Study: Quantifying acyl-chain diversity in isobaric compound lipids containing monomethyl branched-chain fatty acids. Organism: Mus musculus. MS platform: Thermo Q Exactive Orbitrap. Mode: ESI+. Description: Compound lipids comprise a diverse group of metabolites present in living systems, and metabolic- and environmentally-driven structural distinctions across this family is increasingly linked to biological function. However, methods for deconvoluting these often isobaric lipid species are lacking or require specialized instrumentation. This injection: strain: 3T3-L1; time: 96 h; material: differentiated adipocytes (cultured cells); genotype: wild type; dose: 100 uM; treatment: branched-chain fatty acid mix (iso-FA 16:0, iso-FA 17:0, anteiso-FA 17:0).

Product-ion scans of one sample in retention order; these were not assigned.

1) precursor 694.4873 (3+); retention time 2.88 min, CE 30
big peaks (over 30%): m/z 147.102 / 156.046 / 173.527 / 177.110 / 217.548 / 230.873 / 282.724 / 318.389 / 448.550 / 584.668 / 924.585 / 1159.784 / 1412.334

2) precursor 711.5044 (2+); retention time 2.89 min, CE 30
big peaks (over 30%): m/z 101.060 / 101.091 / 104.416 / 133.086 / 138.354 / 145.122 / 147.101 / 150.836 / 161.635 / 271.410 / 719.435 / 1200.022 / 1257.601 / 1389.629

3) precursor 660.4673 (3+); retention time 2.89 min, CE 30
big peaks (over 30%): m/z 145.121 / 147.101 / 155.143 / 159.138 / 161.116 / 177.112 / 203.162 / 215.497 / 412.334 / 791.348 / 861.041 / 903.026 / 958.708 / 1767.402

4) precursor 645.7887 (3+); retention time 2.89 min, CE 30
big peaks (over 30%): m/z 133.085 / 147.101 / 159.137 / 505.689 / 708.730 / 735.939 / 1667.297
mid-size peaks (5 to 30%): m/z 143.754 / 153.241 / 177.111 / 260.732 / 353.699 / 382.429 / 400.949

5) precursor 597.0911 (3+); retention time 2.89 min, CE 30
big peaks (over 30%): m/z 133.085 / 177.112 / 189.130 / 191.127 / 400.615 / 406.228 / 469.869 / 1117.008 / 1385.520
mid-size peaks (5 to 30%): m/z 137.554 / 157.128 / 166.409

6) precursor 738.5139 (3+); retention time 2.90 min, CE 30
big peaks (over 30%): m/z 177.034 / 177.113 / 177.980 / 380.475 / 435.492 / 482.893 / 990.946 / 1377.959 / 1382.609 / 1512.259 / 1521.861

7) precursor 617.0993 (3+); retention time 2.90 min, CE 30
big peaks (over 30%): m/z 133.085 / 191.126 / 730.005 / 1282.434 / 1459.380
mid-size peaks (5 to 30%): m/z 147.101 / 189.148 / 258.022 / 291.225 / 357.945 / 365.329 / 375.524 / 544.356 / 980.992

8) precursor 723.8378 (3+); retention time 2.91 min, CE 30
big peaks (over 30%): m/z 153.073 / 163.795 / 163.869 / 164.629 / 177.484 / 225.790 / 231.565 / 345.213 / 381.888 / 872.245 / 1376.253 / 1462.399 / 1929.197

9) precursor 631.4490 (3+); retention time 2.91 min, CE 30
big peaks (over 30%): m/z 133.085 / 145.122 / 147.101 / 159.138 / 177.112 / 191.127
mid-size peaks (5 to 30%): m/z 356.056 / 361.143 / 383.634 / 556.422 / 602.570 / 616.897 / 729.149 / 1270.084

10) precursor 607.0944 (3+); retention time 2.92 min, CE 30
big peaks (over 30%): m/z 133.085 / 144.135 / 145.121 / 147.101 / 162.281 / 191.126 / 266.612 / 271.737 / 272.252 / 371.804 / 569.714 / 649.696 / 899.560 / 976.045

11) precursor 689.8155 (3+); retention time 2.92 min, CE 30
big peaks (over 30%): m/z 145.122 / 147.101 / 159.138 / 159.764 / 177.111 / 191.127 / 203.163 / 256.371 / 329.917 / 386.482 / 427.517 / 484.163 / 525.262 / 1357.053

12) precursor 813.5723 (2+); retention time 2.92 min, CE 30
big peaks (over 30%): m/z 123.444 / 133.086 / 146.437 / 152.266 / 159.137 / 166.256 / 197.146 / 209.437 / 224.027 / 239.787 / 294.178 / 876.216 / 974.052 / 1239.318
